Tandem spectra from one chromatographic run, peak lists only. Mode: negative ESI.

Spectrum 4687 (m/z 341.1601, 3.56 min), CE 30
125.1068 = 100

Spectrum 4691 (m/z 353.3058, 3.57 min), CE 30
59.0143 = 100
250.9012 = 72
306.0159 = 87

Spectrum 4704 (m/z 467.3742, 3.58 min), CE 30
51.9311 = 7
196.0404 = 6
269.2502 = 28
270.2520 = 100
270.2867 = 8
448.3116 = 6
449.3660 = 13
467.3771 = 94

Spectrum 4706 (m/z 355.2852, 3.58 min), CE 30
163.9496 = 64
185.1331 = 51
249.0853 = 56
282.7136 = 54
297.2057 = 61
337.2729 = 100

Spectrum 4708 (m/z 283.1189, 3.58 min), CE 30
57.0346 = 100

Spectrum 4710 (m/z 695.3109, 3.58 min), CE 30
194.1204 = 3
301.2190 = 6
302.2229 = 4
303.2278 = 3
328.9875 = 3
695.3107 = 100

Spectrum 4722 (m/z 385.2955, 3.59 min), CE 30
59.0139 = 94
87.0089 = 26
303.2256 = 60
336.9500 = 24
367.2835 = 41
385.2982 = 100

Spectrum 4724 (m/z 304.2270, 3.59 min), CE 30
59.0140 = 56
78.3887 = 21
110.0455 = 23
116.5996 = 22
154.5211 = 24
161.7466 = 20
304.2262 = 100

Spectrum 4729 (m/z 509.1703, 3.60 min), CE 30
59.0140 = 12
73.0198 = 6
74.9301 = 7
127.0389 = 6
156.9970 = 6
286.9740 = 7
293.0725 = 14
425.0756 = 31
465.3926 = 9
493.1402 = 100
509.1668 = 23

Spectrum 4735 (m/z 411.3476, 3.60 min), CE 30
59.0137 = 7
314.9712 = 5
393.3401 = 14
411.3520 = 100

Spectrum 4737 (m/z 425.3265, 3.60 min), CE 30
59.0139 = 100
135.9628 = 23
242.9789 = 23

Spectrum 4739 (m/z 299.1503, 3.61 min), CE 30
59.0139 = 89
87.0086 = 57
228.2526 = 39
281.2122 = 70
299.1508 = 100

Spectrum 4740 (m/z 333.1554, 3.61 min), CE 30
59.0140 = 100
80.0876 = 50
87.0088 = 90
273.1362 = 50
333.1521 = 54

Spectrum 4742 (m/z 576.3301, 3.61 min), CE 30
61.9885 = 43
84.1023 = 26
115.0401 = 59
141.0567 = 34
228.7343 = 27
255.2323 = 40
281.2500 = 40
284.9757 = 100
285.9741 = 85
317.2188 = 30
353.0368 = 49
354.0364 = 51

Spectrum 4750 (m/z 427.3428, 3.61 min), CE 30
59.0139 = 97
61.9883 = 27
112.0153 = 23
427.3420 = 100

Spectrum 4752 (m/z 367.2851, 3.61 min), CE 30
105.0216 = 30
126.8623 = 27
134.1224 = 23
323.2966 = 59
367.2814 = 100

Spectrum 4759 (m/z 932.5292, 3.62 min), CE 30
190.9213 = 20
267.2311 = 22
269.2494 = 42
301.2174 = 100
532.6442 = 19
802.1420 = 17
858.4923 = 24
859.5079 = 22

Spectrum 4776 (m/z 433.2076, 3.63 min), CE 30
59.0139 = 100
83.8900 = 24
87.0086 = 29

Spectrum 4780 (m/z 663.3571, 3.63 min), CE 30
102.9278 = 18
208.9161 = 17
228.9824 = 17
301.2188 = 100
375.8038 = 20
601.3183 = 19

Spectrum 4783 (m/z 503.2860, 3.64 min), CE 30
59.0140 = 100
93.8817 = 34
119.9136 = 38
301.2178 = 57
307.2647 = 58
393.1319 = 38
503.2914 = 47

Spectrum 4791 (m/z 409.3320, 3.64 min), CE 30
86.8870 = 9
97.9041 = 8
118.9428 = 8
191.8876 = 8
365.2988 = 10
365.3503 = 10
409.3350 = 100

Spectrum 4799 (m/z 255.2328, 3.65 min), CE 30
87.0089 = 1
255.2326 = 100

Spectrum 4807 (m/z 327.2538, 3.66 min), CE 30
52.9110 = 7
59.0140 = 16
120.0055 = 8
129.0887 = 7
179.0836 = 7
261.8125 = 7
300.2617 = 8
309.2451 = 19
327.2513 = 100

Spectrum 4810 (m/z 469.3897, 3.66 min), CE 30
59.0140 = 31
243.1690 = 12
276.8543 = 10
297.2428 = 15
469.3948 = 100

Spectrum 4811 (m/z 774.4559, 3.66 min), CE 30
109.0671 = 41
187.9834 = 45
193.0878 = 68
281.2473 = 100
401.8810 = 48
700.4219 = 66

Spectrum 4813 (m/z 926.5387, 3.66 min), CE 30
168.0439 = 29
224.0706 = 23
241.0139 = 21
279.2329 = 100
281.2495 = 59
303.2320 = 24
371.9286 = 19
605.6417 = 20
852.4952 = 36

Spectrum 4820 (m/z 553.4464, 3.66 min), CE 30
96.0189 = 24
166.8800 = 29
249.1974 = 29
289.1321 = 28
553.4504 = 100

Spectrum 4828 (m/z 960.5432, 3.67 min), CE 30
154.8181 = 19
184.1831 = 17
279.2339 = 18
281.2486 = 100
399.1454 = 17
453.8929 = 14
492.5586 = 17
533.0132 = 15
547.0385 = 16
651.0381 = 19

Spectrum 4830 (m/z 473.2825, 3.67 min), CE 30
59.0139 = 100
69.3341 = 26
70.9361 = 24
87.0088 = 36
284.5779 = 23

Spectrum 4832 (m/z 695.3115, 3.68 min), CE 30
78.9589 = 1
205.1601 = 1
427.1884 = 1
653.3012 = 4
695.3117 = 100

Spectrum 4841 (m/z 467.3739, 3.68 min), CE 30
59.0141 = 7
60.0233 = 4
65.0421 = 3
94.0238 = 4
97.0664 = 4
121.0303 = 4
175.9798 = 4
196.0385 = 7
197.0439 = 6
269.2485 = 33
270.2518 = 100
449.3600 = 6
467.3756 = 72

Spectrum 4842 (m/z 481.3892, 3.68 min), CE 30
51.7710 = 50
54.3412 = 47
58.3290 = 50
59.0141 = 100
173.3523 = 57
425.9922 = 51

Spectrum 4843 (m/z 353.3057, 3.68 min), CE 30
56.9341 = 77
59.0139 = 100
204.0475 = 71
249.8009 = 86
288.0146 = 78

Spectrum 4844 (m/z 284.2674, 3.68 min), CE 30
59.0139 = 15
86.0496 = 8
284.2676 = 100

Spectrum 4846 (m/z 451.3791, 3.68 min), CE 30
59.0144 = 69
68.8990 = 49
219.0514 = 74
291.0911 = 100
407.3526 = 84
429.3136 = 62

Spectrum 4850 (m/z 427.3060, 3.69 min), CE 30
59.0139 = 100
102.7258 = 26
141.6797 = 24
143.6862 = 24

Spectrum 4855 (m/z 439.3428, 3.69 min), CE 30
59.0140 = 38
100.0857 = 33
110.0633 = 39
195.9384 = 33
231.8245 = 35
381.3354 = 78
395.2996 = 100

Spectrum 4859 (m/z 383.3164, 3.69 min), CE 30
59.0140 = 25
75.0259 = 11
257.2288 = 29
301.2182 = 100
310.8213 = 12
326.1515 = 20
339.2343 = 86

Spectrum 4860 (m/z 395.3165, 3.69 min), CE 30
65.9670 = 98
333.6915 = 100

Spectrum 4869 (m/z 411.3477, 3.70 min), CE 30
53.9343 = 4
59.0138 = 8
393.3370 = 14
411.3511 = 100

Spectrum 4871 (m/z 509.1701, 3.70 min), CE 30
121.0300 = 5
196.0049 = 5
234.1968 = 6
286.9739 = 10
293.0714 = 11
425.0761 = 39
493.1397 = 100
494.1372 = 5
509.1723 = 23

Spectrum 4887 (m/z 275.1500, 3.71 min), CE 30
59.0139 = 97
87.0085 = 38
120.8818 = 33
275.1518 = 100

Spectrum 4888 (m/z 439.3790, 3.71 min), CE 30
59.0139 = 18
121.0308 = 13
168.7948 = 11
313.6940 = 11
369.2456 = 11
381.3394 = 17
395.2969 = 28
421.3675 = 11
439.3821 = 100

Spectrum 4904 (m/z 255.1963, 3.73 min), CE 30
255.1624 = 1
255.1984 = 6
255.2326 = 100

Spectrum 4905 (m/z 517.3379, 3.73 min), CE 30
58.3804 = 5
59.0138 = 100
61.9880 = 5
71.4749 = 4
113.0609 = 5
227.6034 = 5
293.4661 = 4

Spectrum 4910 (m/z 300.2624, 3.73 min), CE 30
58.0616 = 10
59.0138 = 26
78.9603 = 9
87.0091 = 13
160.0077 = 9
203.1810 = 12
254.2605 = 12
257.2278 = 16
300.2630 = 100

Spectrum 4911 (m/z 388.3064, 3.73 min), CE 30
59.0137 = 100
141.0982 = 13
187.1572 = 10
328.2867 = 44

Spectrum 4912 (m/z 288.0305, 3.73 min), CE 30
59.0138 = 100
72.0336 = 3
185.9628 = 6
203.9731 = 18
227.9724 = 16
228.9807 = 8

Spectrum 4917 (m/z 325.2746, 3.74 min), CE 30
220.1890 = 10
296.9276 = 12
325.2775 = 100

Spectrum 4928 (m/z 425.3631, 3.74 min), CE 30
59.0138 = 27
225.0069 = 34
425.3675 = 100

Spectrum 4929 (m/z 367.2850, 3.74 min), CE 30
84.8687 = 24
101.8761 = 23
367.2810 = 100

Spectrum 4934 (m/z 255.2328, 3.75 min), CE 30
255.1616 = 1
255.1989 = 6
255.2328 = 100
255.2865 = 1
255.3039 = 1

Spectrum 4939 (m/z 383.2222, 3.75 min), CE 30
134.9916 = 12
301.2182 = 14
326.1556 = 16
339.2334 = 80
383.2270 = 100

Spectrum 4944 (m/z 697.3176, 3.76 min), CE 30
216.9080 = 100

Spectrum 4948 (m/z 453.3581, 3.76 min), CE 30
59.0138 = 31
277.2173 = 24
453.3636 = 100

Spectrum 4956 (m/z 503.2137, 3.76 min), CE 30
55.9131 = 5
59.0138 = 9
73.9883 = 4
97.0659 = 3
226.9084 = 3
471.0063 = 4
503.2147 = 100

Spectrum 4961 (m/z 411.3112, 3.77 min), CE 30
59.0138 = 49
213.0920 = 38
242.7328 = 37
267.1984 = 34
287.3528 = 40
297.2438 = 39
340.9438 = 32
351.2918 = 50
393.3386 = 100

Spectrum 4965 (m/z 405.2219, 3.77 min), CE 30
52.1123 = 72
55.2844 = 57
56.6828 = 64
56.9342 = 67
61.9886 = 100
129.7216 = 59

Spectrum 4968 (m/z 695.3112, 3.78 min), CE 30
78.9587 = 1
143.0714 = 1
427.1876 = 1
653.3010 = 3
695.3120 = 100

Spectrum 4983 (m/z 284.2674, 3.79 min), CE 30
59.0141 = 13
77.0675 = 8
87.0092 = 9
148.8334 = 9
221.1730 = 8
284.2668 = 100

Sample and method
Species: Caenorhabditis elegans
Instrument: Thermo Orbitrap ID-X Tribrid
Preparation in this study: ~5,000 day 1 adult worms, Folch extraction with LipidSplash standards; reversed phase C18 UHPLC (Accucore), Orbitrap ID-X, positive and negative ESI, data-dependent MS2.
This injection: material: whole worms (day 1 adults); time: day 1 adult; method: negative mode lipidomics, C18; medium: NGM plates with OP50, 51 mM NaCl; genotype: osm-8(dr170) ptr-23(dr180) double mutant
Dataset: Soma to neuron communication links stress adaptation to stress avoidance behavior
